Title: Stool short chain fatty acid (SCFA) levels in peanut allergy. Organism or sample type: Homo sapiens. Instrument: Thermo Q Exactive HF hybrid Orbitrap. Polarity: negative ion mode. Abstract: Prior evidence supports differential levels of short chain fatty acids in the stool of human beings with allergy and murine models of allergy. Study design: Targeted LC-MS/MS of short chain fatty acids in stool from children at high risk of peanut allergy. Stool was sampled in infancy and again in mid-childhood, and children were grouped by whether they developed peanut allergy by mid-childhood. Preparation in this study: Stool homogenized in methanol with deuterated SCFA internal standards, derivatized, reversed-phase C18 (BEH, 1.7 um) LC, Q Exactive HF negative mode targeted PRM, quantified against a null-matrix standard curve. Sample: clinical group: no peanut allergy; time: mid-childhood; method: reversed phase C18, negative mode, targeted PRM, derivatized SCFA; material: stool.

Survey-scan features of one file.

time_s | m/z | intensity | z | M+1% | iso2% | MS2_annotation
414 | 311.0805 | 1.1e5 | 1 | 13 | - |
414 | 309.9942 | 9.1e4 | 1 | 13 | 58 |
414 | 296.0881 | 5.8e4 | - | - | - |
414 | 228.9021 | 4.0e4 | - | - | - |
414 | 315.0289 | 3.8e4 | - | - | - |
414 | 259.1091 | 2.5e5 | 1 | 11 | - |
414 | 358.0261 | 7.6e4 | - | - | - |
414 | 250.0777 | 4.6e4 | - | - | - |
414 | 311.0712 | 4.4e4 | - | - | - |
414 | 343.1666 | 3.2e4 | - | - | - |
414 | 426.0135 | 1.3e5 | 1 | 19 | - |
414 | 327.0965 | 1.2e5 | 1 | 18 | - |
414 | 248.0740 | 1.2e5 | - | - | - |
414 | 250.0711 | 4.0e4 | - | - | - |
414 | 303.1354 | 3.7e4 | - | - | - |
415 | 337.9685 | 4.1e4 | - | - | - |
415 | 212.0972 | 1.1e6 | - | - | - |
415 | 215.1035 | 3.6e4 | - | - | - |
415 | 339.9653 | 2.6e4 | - | - | - |
415 | 164.9463 | 1.4e5 | - | - | - |
415 | 329.1423 | 6.2e4 | - | - | - |
415 | 275.0932 | 2.6e4 | - | - | - |
416 | 458.1604 | 3.6e4 | - | - | - |
416 | 158.9773 | 2.2e5 | - | - | - |
416 | 209.0693 | 6.8e4 | - | - | - |
417 | 227.0917 | 3.0e5 | - | - | - |
417 | 192.9278 | 9.2e4 | - | - | - |
417 | 208.0719 | 6.2e6 | 1 | 10 | 1 |
417 | 244.0488 | 5.7e5 | 1 | 10 | 36 |
417 | 152.9772 | 1.4e5 | - | - | - |
417 | 206.9718 | 1.1e5 | - | - | - |
417 | 276.0595 | 2.8e4 | - | - | - |
417 | 254.0776 | 2.8e4 | - | - | - |
417 | 172.9402 | 5.2e4 | - | - | - |
418 | 271.0680 | 2.5e5 | 1 | 9 | - |
418 | 297.0796 | 4.7e4 | - | - | - |
418 | 304.9629 | 3.5e4 | - | - | - |
419 | 164.9463 | 1.2e5 | - | - | - |
420 | 316.0933 | 2.2e5 | 1 | 15 | - |
420 | 384.0809 | 2.8e4 | - | - | - |
421 | 207.8358 | 5.9e4 | - | - | - |
422 | 215.8676 | 6.0e4 | - | - | - |
432 | 341.0885 | 3.2e4 | 1 | 20 | - |
436 | 295.0793 | 3.2e4 | - | - | - |
437 | 343.1214 | 5.1e4 | 1 | 19 | - |
437 | 205.8388 | 6.3e4 | - | - | - |
439 | 266.0778 | 6.5e5 | 1 | 12 | 1 |
439 | 234.0514 | 2.2e5 | 1 | 10 | - |
439 | 329.0733 | 1.2e5 | 1 | 12 | - |
439 | 329.1422 | 1.1e5 | 1 | 17 | 6 |
439 | 302.0544 | 6.5e4 | 1 | 13 | 33 |
440 | 260.0437 | 6.0e4 | - | - | - |
440 | 306.0491 | 3.7e4 | - | - | - |
440 | 420.2134 | 2.5e4 | - | - | - |
443 | 359.1395 | 7.6e4 | 1 | 15 | - |
443 | 332.1205 | 4.0e4 | - | - | - |
443 | 296.1437 | 2.5e5 | 1 | 13 | - |
445 | 299.0953 | 4.9e4 | - | - | - |
445 | 272.0343 | 4.5e5 | 1 | 10 | 4 |
448 | 210.0511 | 5.2e4 | - | - | - |
448 | 325.0970 | 4.5e4 | 1 | 14 | - |
449 | 321.1912 | 5.2e4 | 1 | 19 | - |
451 | 286.0828 | 4.4e4 | 1 | 22 | - |
453 | 203.1471 | 3.5e4 | - | - | - |
458 | 220.0719 | 2.7e4 | - | - | - |
464 | 163.8962 | 3.3e4 | - | - | - |
465 | 220.0719 | 6.2e4 | 1 | 12 | - |
467 | 265.9253 | 2.0e5 | 1 | 8 | 15 |
467 | 407.1203 | 2.7e4 | 1 | 25 | - |
468 | 284.0706 | 2.2e5 | 1 | 14 | 5 |
469 | 347.0661 | 3.8e4 | - | - | - |
469 | 302.1815 | 5.2e4 | 1 | 12 | - |
469 | 288.0752 | 3.0e4 | - | - | - |
470 | 252.0984 | 6.7e5 | 1 | 12 | - |
470 | 315.0942 | 7.0e4 | 1 | 12 | - |
470 | 341.1422 | 3.5e4 | - | - | - |
470 | 320.0858 | 4.1e4 | - | - | - |
472 | 327.1266 | 6.6e4 | - | - | - |
472 | 280.0934 | 4.3e4 | - | - | - |
472 | 250.1019 | 4.0e4 | - | - | - |
472 | 296.1074 | 3.0e4 | - | - | - |
472 | 313.0976 | 2.5e4 | - | - | - |
473 | 192.9278 | 1.0e5 | - | - | - |
473 | 223.0944 | 3.1e4 | - | - | - |
476 | 201.1123 | 1.5e5 | - | - | - |
476 | 286.0829 | 4.3e4 | 1 | 17 | - |
476 | 277.0461 | 9.6e4 | 1 | 13 | - |
477 | 173.9952 | 4.7e4 | - | - | - |
481 | 343.1579 | 1.1e5 | - | - | - |
481 | 300.0983 | 1.1e5 | 1 | 17 | - |
481 | 228.1249 | 3.8e4 | - | - | - |
482 | 313.1110 | 9.7e4 | 1 | 16 | - |
482 | 349.9713 | 4.4e4 | - | - | - |
482 | 351.9685 | 3.0e4 | - | - | - |
483 | 271.1122 | 3.6e5 | 1 | 13 | - |
483 | 339.0994 | 1.3e5 | - | - | - |
483 | 323.0742 | 4.8e4 | - | - | - |
483 | 288.1023 | 1.4e6 | 1 | 10 | - |
483 | 226.1038 | 6.3e5 | 1 | 11 | 5 |
483 | 487.1977 | 2.7e5 | 1 | 21 | 33 |
483 | 438.0163 | 1.7e5 | 1 | 14 | - |
483 | 321.9972 | 8.7e4 | - | - | - |
483 | 262.0808 | 7.9e4 | - | - | - |
483 | 315.1385 | 4.2e4 | - | - | - |
483 | 264.0774 | 3.3e4 | - | - | - |
483 | 225.1063 | 6.3e7 | 1 | 11 | - |
483 | 261.0833 | 6.7e6 | 1 | 11 | 32 |
483 | 451.2211 | 4.3e5 | 1 | 19 | - |
483 | 293.0941 | 3.3e5 | 1 | 12 | - |
483 | 327.0318 | 6.2e4 | - | - | - |
483 | 343.0424 | 3.9e4 | - | - | - |
483 | 360.0004 | 3.8e4 | - | - | - |
483 | 329.0272 | 2.7e4 | - | - | - |
483 | 317.0028 | 2.5e4 | - | - | - |
484 | 323.0834 | 1.5e5 | 1 | 16 | - |
484 | 370.0289 | 1.1e5 | 1 | 10 | - |
484 | 323.9950 | 6.4e4 | - | - | - |
484 | 355.1696 | 4.7e4 | - | - | - |
484 | 224.2126 | 3.4e4 | - | - | - |
484 | 340.1026 | 3.3e4 | - | - | - |
484 | 224.1004 | 2.4e5 | - | - | - |
484 | 311.0953 | 7.6e4 | - | - | - |
484 | 260.0770 | 3.3e4 | - | - | - |
484 | 305.0328 | 2.7e4 | - | - | - |
484 | 427.9874 | 2.6e4 | - | - | - |
485 | 296.1437 | 5.6e4 | - | - | - |
485 | 258.0645 | 8.5e4 | - | - | - |
485 | 222.0879 | 9.0e5 | 1 | 12 | - |
485 | 444.1266 | 3.6e4 | - | - | - |
485 | 260.0616 | 2.7e4 | - | - | - |
487 | 207.8359 | 4.6e4 | - | - | - |
487 | 205.8388 | 4.2e4 | - | - | - |
488 | 229.1314 | 1.4e5 | 1 | 16 | - |
489 | 254.0599 | 9.6e4 | 1 | 12 | - |
489 | 444.1268 | 4.8e4 | 1 | 29 | - |
489 | 206.9718 | 1.1e5 | - | - | - |
490 | 339.0994 | 1.2e5 | - | - | - |
490 | 452.2247 | 7.3e4 | 1 | 15 | - |
490 | 327.0319 | 6.7e4 | - | - | - |
490 | 355.1698 | 3.4e4 | - | - | - |
490 | 289.0995 | 2.7e4 | - | - | - |
490 | 323.0835 | 1.3e5 | - | - | - |
490 | 323.0743 | 5.1e4 | - | - | - |
490 | 427.9876 | 3.0e4 | - | - | - |
490 | 225.1063 | 5.4e7 | 1 | 11 | 1 |
490 | 226.1039 | 5.1e5 | 1 | 11 | 7 |
490 | 271.1123 | 4.4e5 | - | - | - |
490 | 451.2211 | 3.4e5 | - | - | - |
490 | 293.0942 | 2.8e5 | - | - | - |
490 | 370.0290 | 1.2e5 | 1 | 9 | - |
490 | 349.9714 | 4.9e4 | - | - | - |
490 | 264.0775 | 3.0e4 | - | - | - |
490 | 152.0452 | 2.8e4 | - | - | - |
491 | 261.0834 | 6.0e6 | 1 | 10 | 32 |
491 | 288.1024 | 1.4e6 | 1 | 10 | 2 |
491 | 487.1977 | 2.3e5 | 1 | 19 | 39 |
491 | 262.0809 | 7.1e4 | - | - | - |
491 | 360.0004 | 5.5e4 | - | - | - |
491 | 343.0425 | 4.0e4 | - | - | - |
491 | 351.9686 | 2.8e4 | - | - | - |
491 | 317.0029 | 2.5e4 | - | - | - |
491 | 438.0164 | 1.7e5 | 1 | 15 | - |
491 | 172.9402 | 5.1e4 | - | - | - |
491 | 224.1004 | 1.5e5 | - | - | - |
491 | 223.0850 | 5.4e4 | - | - | - |
491 | 272.1155 | 5.0e4 | - | - | - |
491 | 315.1385 | 4.1e4 | - | - | - |
491 | 484.1790 | 3.5e4 | 1 | 36 | - |
491 | 294.0976 | 3.1e4 | - | - | - |
491 | 448.2023 | 5.4e4 | - | - | - |
491 | 403.1001 | 4.5e4 | - | - | - |
491 | 290.0754 | 3.2e4 | - | - | - |
491 | 260.0770 | 2.7e4 | - | - | - |
492 | 222.0879 | 4.3e6 | 1 | 11 | 1 | C10H12N3O3-
492 | 258.0645 | 4.7e5 | 1 | 10 | 31 | C10H13ClN3O3-
492 | 225.0453 | 2.3e5 | - | - | - |
492 | 268.0933 | 2.6e4 | - | - | - |
493 | 285.0835 | 1.4e5 | 1 | 11 | - |
493 | 453.2852 | 8.4e4 | 1 | 30 | - |
493 | 475.2669 | 2.9e4 | - | - | - |
493 | 458.1424 | 1.1e5 | 1 | 23 | - |
493 | 225.1682 | 7.8e4 | - | - | - |
493 | 407.2797 | 6.0e4 | 1 | 21 | - |
493 | 330.1090 | 5.5e4 | - | - | - |
496 | 297.1160 | 2.6e4 | - | - | - |
497 | 323.0564 | 3.8e4 | - | - | - |
498 | 313.1110 | 4.7e4 | 1 | 22 | - |
498 | 256.0724 | 4.2e4 | - | - | - |
498 | 228.1597 | 3.1e4 | - | - | - |
498 | 325.0936 | 5.8e4 | 1 | 22 | - |
499 | 255.0691 | 3.2e5 | - | - | - |
500 | 207.8358 | 5.0e4 | - | - | - |
501 | 357.1372 | 1.2e5 | - | - | - |
503 | 316.1970 | 1.4e5 | 1 | 13 | - |
503 | 206.9718 | 9.7e4 | 1 | 5 | - |
503 | 379.1927 | 3.2e4 | - | - | - |
503 | 352.1738 | 2.6e4 | - | - | - |
505 | 453.0925 | 3.0e4 | 1 | 21 | 37 |
506 | 417.1159 | 4.3e5 | 1 | 18 | 2 |
506 | 485.1031 | 2.9e4 | - | - | - |
506 | 480.1113 | 2.5e4 | - | - | - |
506 | 343.1578 | 2.7e5 | 1 | 20 | 6 |
506 | 411.1453 | 3.4e4 | 1 | 23 | - |
508 | 306.0726 | 4.5e4 | 1 | 14 | - |
508 | 346.1038 | 8.9e4 | 1 | 17 | - |
508 | 363.0941 | 7.5e4 | 1 | 15 | - |
508 | 336.0752 | 3.9e4 | 1 | 19 | 34 |
508 | 300.0984 | 1.2e5 | 1 | 16 | - |
510 | 307.1407 | 2.5e4 | - | - | - |
511 | 205.8388 | 5.3e4 | - | - | - |
511 | 163.8962 | 3.7e4 | - | - | - |
517 | 222.0512 | 6.0e4 | 1 | 11 | - |
518 | 279.0845 | 6.2e4 | - | - | - |
519 | 387.1054 | 1.3e6 | 1 | 16 | - |
519 | 211.0967 | 2.8e5 | 1 | 14 | - |
519 | 310.1596 | 1.3e5 | 1 | 15 | - |
519 | 450.1009 | 1.0e5 | 1 | 17 | - |
519 | 379.2332 | 9.8e4 | - | - | - |
519 | 455.0927 | 5.5e4 | 1 | 17 | - |
519 | 373.1551 | 2.7e4 | - | - | - |
519 | 423.0821 | 1.1e5 | 1 | 17 | 34 |
519 | 257.1025 | 4.4e4 | - | - | - |
520 | 341.1422 | 7.6e4 | - | - | - |
521 | 329.1423 | 5.1e4 | - | - | - |
523 | 198.0923 | 2.8e4 | - | - | - |
525 | 357.1736 | 1.3e5 | 1 | 19 | - |
529 | 165.9778 | 1.0e5 | 1 | 8 | 10 |
529 | 263.8770 | 9.0e4 | 1 | 9 | 60 |
529 | 327.1266 | 8.9e4 | 1 | 21 | 6 |
530 | 357.1373 | 1.2e5 | 1 | 19 | - |
532 | 472.1579 | 3.0e4 | 1 | 26 | - |
536 | 313.1111 | 2.9e4 | 1 | 16 | - |
536 | 358.1770 | 2.6e4 | - | - | - |
536 | 401.1209 | 9.5e4 | 1 | 22 | - |
537 | 357.1736 | 1.4e5 | - | - | - |
537 | 237.1101 | 5.2e4 | - | - | - |
537 | 215.1281 | 2.5e5 | 1 | 13 | - |
539 | 266.1142 | 1.3e6 | 1 | 13 | 1 |
539 | 334.1016 | 8.2e4 | 1 | 15 | - |
539 | 302.0907 | 5.7e4 | 1 | 16 | 38 |
539 | 329.1098 | 1.2e5 | 1 | 13 | - |
540 | 341.1421 | 2.1e5 | 1 | 21 | - |
541 | 311.0954 | 3.8e4 | - | - | - |
543 | 355.1579 | 4.0e4 | - | - | - |
544 | 358.1770 | 2.6e4 | - | - | - |
546 | 213.0144 | 9.6e4 | - | - | - |
547 | 325.1109 | 6.7e4 | 1 | 16 | - |
547 | 308.1558 | 3.3e4 | - | - | - |
547 | 245.1599 | 3.3e5 | 1 | 13 | - |
547 | 281.1366 | 3.0e4 | - | - | - |
547 | 244.1536 | 4.2e4 | - | - | - |
547 | 171.9796 | 8.0e4 | 1 | 7 | 37 |
548 | 311.1317 | 1.4e5 | 1 | 20 | 6 |
548 | 453.2852 | 9.8e5 | 1 | 28 | 4 |
548 | 407.2797 | 3.9e5 | 1 | 26 | 3 |
548 | 475.2670 | 2.3e5 | 1 | 28 | 4 |
548 | 443.2564 | 1.1e5 | 1 | 29 | 34 |
548 | 465.2381 | 4.6e4 | 1 | 26 | 38 |
550 | 415.1366 | 2.8e4 | - | - | - |
550 | 355.1214 | 4.2e4 | 1 | 16 | - |
550 | 299.0991 | 6.6e4 | 1 | 17 | - |
551 | 236.1034 | 8.2e5 | 1 | 12 | - |
551 | 183.0036 | 1.3e5 | 1 | 6 | - |
551 | 272.0803 | 6.5e4 | 1 | 12 | 34 |
552 | 181.9754 | 3.6e4 | - | - | - |
552 | 339.1092 | 5.7e4 | 1 | 22 | - |
552 | 313.1650 | 1.1e5 | 1 | 17 | - |
553 | 299.1593 | 3.8e4 | - | - | - |
553 | 307.0501 | 3.2e4 | - | - | - |
554 | 342.0505 | 7.9e4 | - | - | - |
554 | 344.0482 | 5.4e4 | - | - | - |
554 | 335.1917 | 4.0e4 | - | - | - |
554 | 372.0218 | 2.9e4 | - | - | - |
554 | 308.1556 | 1.8e6 | 1 | 12 | 2 |
554 | 291.1655 | 7.5e5 | 1 | 14 | - |
554 | 246.1576 | 6.5e5 | 1 | 10 | 9 |
554 | 491.3276 | 5.9e5 | 1 | 20 | - |
554 | 343.1273 | 4.8e4 | - | - | - |
555 | 245.1597 | 5.8e7 | 1 | 12 | - |
555 | 281.1366 | 6.4e6 | 1 | 12 | 32 |
555 | 313.1474 | 5.1e5 | 1 | 12 | - |
555 | 282.1275 | 2.6e5 | - | - | - |
555 | 458.0698 | 1.7e5 | 1 | 20 | - |
555 | 343.1367 | 1.5e5 | 1 | 16 | - |
555 | 490.3214 | 1.3e5 | - | - | - |
555 | 390.0825 | 1.1e5 | 1 | 16 | - |
555 | 282.1339 | 5.1e4 | - | - | - |
555 | 370.0246 | 5.1e4 | - | - | - |
555 | 312.1412 | 4.6e4 | - | - | - |
555 | 337.0565 | 3.2e4 | - | - | - |
555 | 244.1538 | 7.7e6 | - | - | - |
555 | 242.1759 | 1.8e5 | 1 | 15 | - |
555 | 347.0850 | 6.8e4 | - | - | - |
555 | 363.0959 | 6.6e4 | - | - | - |
555 | 380.0536 | 4.9e4 | - | - | - |
555 | 381.1347 | 4.0e4 | - | - | - |
555 | 375.2229 | 3.2e4 | - | - | - |
555 | 349.0805 | 2.8e4 | - | - | - |
555 | 448.0410 | 2.5e4 | - | - | - |
556 | 243.1477 | 1.0e6 | - | - | - |
556 | 280.1304 | 8.5e5 | - | - | - |
556 | 307.1493 | 2.4e5 | - | - | - |
556 | 279.1241 | 1.2e5 | - | - | - |
556 | 359.1529 | 1.2e5 | 1 | 14 | - |
556 | 290.1593 | 9.1e4 | - | - | - |
556 | 341.1599 | 2.9e4 | - | - | - |
556 | 242.1414 | 1.7e5 | - | - | - |
556 | 206.9718 | 1.1e5 | - | - | - |
556 | 184.9149 | 9.4e4 | - | - | - |
556 | 489.3150 | 2.8e4 | - | - | - |
556 | 325.0860 | 2.6e4 | - | - | - |
556 | 306.1430 | 3.7e4 | - | - | - |
557 | 170.9431 | 1.2e5 | - | - | - |
559 | 469.0694 | 6.2e4 | 1 | 21 | 33 |
559 | 236.1034 | 8.4e5 | 1 | 12 | - |
559 | 433.0928 | 2.8e5 | 1 | 18 | 5 |
559 | 272.0803 | 6.7e4 | 1 | 14 | 36 |
559 | 299.0990 | 5.9e4 | - | - | - |
559 | 496.0886 | 2.9e4 | - | - | - |
559 | 315.1232 | 4.3e4 | 1 | 17 | - |
560 | 205.8387 | 4.3e4 | - | - | - |
560 | 192.9278 | 1.1e5 | - | - | - |
561 | 409.0896 | 5.9e4 | 1 | 22 | - |
561 | 225.1489 | 1.5e5 | 1 | 15 | - |
562 | 206.9718 | 8.4e4 | - | - | - |
562 | 207.8358 | 4.5e4 | - | - | - |
563 | 357.1736 | 3.2e5 | 1 | 19 | 5 |
563 | 425.1612 | 3.4e4 | 1 | 24 | - |
564 | 331.0791 | 1.0e6 | 1 | 15 | 1 |
564 | 367.0557 | 1.8e5 | 1 | 15 | 32 |
564 | 399.0664 | 8.2e4 | 1 | 17 | - |
564 | 445.0720 | 3.7e4 | - | - | - |
564 | 394.0746 | 2.7e5 | 1 | 16 | - |
564 | 377.0846 | 9.0e4 | 1 | 16 | - |
565 | 431.1314 | 2.7e4 | 1 | 19 | - |
565 | 372.1562 | 3.5e4 | - | - | - |
565 | 184.9149 | 9.0e4 | - | - | - |
565 | 163.8962 | 3.0e4 | - | - | - |
566 | 363.0942 | 4.0e4 | 1 | 22 | - |
567 | 300.0983 | 4.3e5 | 1 | 17 | - | C15H14N3O4-
567 | 427.1001 | 2.1e5 | 1 | 18 | - |
567 | 371.1527 | 1.7e5 | - | - | - |
567 | 368.0857 | 3.2e4 | 1 | 19 | - |
567 | 355.1214 | 3.6e4 | 1 | 25 | - |
567 | 299.1594 | 3.5e4 | - | - | - |
568 | 337.0723 | 6.6e4 | 1 | 22 | - |
568 | 269.0849 | 6.2e5 | 1 | 16 | 5 |
569 | 357.1736 | 3.4e5 | 1 | 18 | 4 |
569 | 425.1611 | 4.4e4 | 1 | 24 | - |
569 | 355.1579 | 1.1e5 | 1 | 22 | - |
570 | 384.0448 | 1.5e5 | - | - | - |
570 | 353.1152 | 1.4e5 | - | - | - |
570 | 206.9718 | 9.0e4 | - | - | - |
570 | 297.1279 | 6.6e4 | - | - | - |
570 | 331.0188 | 3.6e4 | - | - | - |
570 | 213.0144 | 3.3e4 | - | - | - |
570 | 369.1852 | 2.8e4 | - | - | - |
570 | 257.1391 | 2.8e4 | - | - | - |
570 | 239.1221 | 6.2e7 | 1 | 11 | - |
570 | 275.0992 | 6.8e6 | 1 | 11 | 31 |
570 | 479.2523 | 6.9e5 | 1 | 22 | 2 |
570 | 285.1279 | 6.8e5 | 1 | 14 | - |
570 | 240.1195 | 6.3e5 | 1 | 10 | 8 |
570 | 337.0993 | 1.5e5 | 1 | 14 | - |
570 | 184.9149 | 1.2e5 | - | - | - |
570 | 276.0963 | 7.4e4 | - | - | - |
570 | 341.0474 | 7.2e4 | - | - | - |
570 | 374.0159 | 6.2e4 | - | - | - |
570 | 338.0109 | 6.1e4 | - | - | - |
570 | 375.0973 | 3.0e4 | - | - | - |
570 | 299.1316 | 2.9e4 | - | - | - |
571 | 302.1179 | 1.7e6 | 1 | 12 | 1 |
571 | 357.0582 | 7.0e4 | - | - | - |
571 | 337.0900 | 5.3e4 | - | - | - |
571 | 307.1098 | 4.1e5 | 1 | 15 | - |
571 | 238.1163 | 3.0e5 | - | - | - |
571 | 452.0322 | 1.6e5 | 1 | 17 | - |
571 | 336.0130 | 1.0e5 | - | - | - |
571 | 329.1540 | 4.2e4 | - | - | - |
571 | 272.0803 | 2.6e4 | - | - | - |
571 | 363.9874 | 5.7e4 | - | - | - |
571 | 299.1590 | 3.8e4 | - | - | - |
571 | 303.1153 | 2.6e4 | - | - | - |
572 | 365.9840 | 2.9e4 | - | - | - |
572 | 274.0929 | 3.2e4 | - | - | - |
572 | 173.1172 | 2.7e4 | - | - | - |
572 | 236.1037 | 2.2e5 | 1 | 16 | - |
572 | 191.9452 | 1.0e5 | - | - | - |
573 | 311.1318 | 2.3e5 | - | - | - |
573 | 379.1191 | 3.1e4 | - | - | - |
573 | 170.9431 | 1.1e5 | - | - | - |
573 | 329.2328 | 4.7e4 | 1 | 20 | - |
574 | 312.1353 | 5.3e4 | - | - | - |
574 | 299.1593 | 3.9e4 | - | - | - |
574 | 256.0722 | 6.0e4 | 1 | 16 | - |
574 | 266.1302 | 3.0e4 | - | - | - |
575 | 341.1421 | 6.9e4 | 1 | 21 | - |
576 | 250.9262 | 5.1e4 | - | - | - |
577 | 252.9233 | 3.6e4 | - | - | - |
577 | 299.1593 | 3.1e4 | - | - | - |
